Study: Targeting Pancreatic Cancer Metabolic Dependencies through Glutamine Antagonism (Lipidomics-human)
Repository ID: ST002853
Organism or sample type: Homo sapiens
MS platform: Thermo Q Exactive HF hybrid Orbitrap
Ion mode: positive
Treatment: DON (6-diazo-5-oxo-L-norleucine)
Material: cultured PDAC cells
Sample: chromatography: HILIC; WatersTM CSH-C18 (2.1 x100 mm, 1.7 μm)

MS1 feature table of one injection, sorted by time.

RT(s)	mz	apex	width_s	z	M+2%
688	128.0710	3.8e4	14	-	-
688	477.0690	3.4e4	18	-	-
688	391.9861	3.1e4	24	-	-
688	103.0871	2.8e4	21	-	-
689	121.4914	2.2e5	5	-	-
689	77.7518	1.8e5	7	-	-
689	131.0471	1.6e5	22	-	-
689	615.1732	1.2e5	17	-	-
689	519.1781	1.1e5	16	-	-
689	212.1520	9.4e4	9	-	-
689	121.4244	8.9e4	26	-	-
689	637.1560	8.9e4	16	-	-
689	361.1825	6.5e4	19	-	-
689	373.0029	6.4e4	15	-	-
689	290.0803	6.2e4	26	-	-
689	244.1654	5.9e4	23	-	-
689	653.1202	5.9e4	10	-	-
689	386.0680	5.8e4	18	-	-
689	115.0951	5.1e4	9	-	-
689	541.1599	4.2e4	11	-	-
689	131.0803	4.0e4	21	-	-
689	215.0941	3.7e4	15	-	-
689	415.0258	2.8e4	11	-	-
689	266.9775	2.5e4	7	-	-
691	77.7180	1.2e5	5	-	-
691	212.1503	9.6e4	18	-	-
691	79.0424	9.5e4	22	-	-
691	127.0730	6.0e4	48	-	-
691	348.0439	5.0e4	16	-	-
691	77.7562	4.7e4	29	-	-
691	202.1803	4.4e4	8	-	-
691	121.4750	4.0e4	34	-	-
691	77.7464	4.0e4	30	-	-
691	677.0873	3.5e4	11	-	-
691	154.1088	3.4e4	10	-	-
691	77.7739	3.0e4	18	-	-
692	162.0221	2.1e5	23	-	-
692	117.0662	2.0e5	9	-	-
692	77.7510	2.0e5	6	-	-
692	121.4690	2.0e5	12	-	-
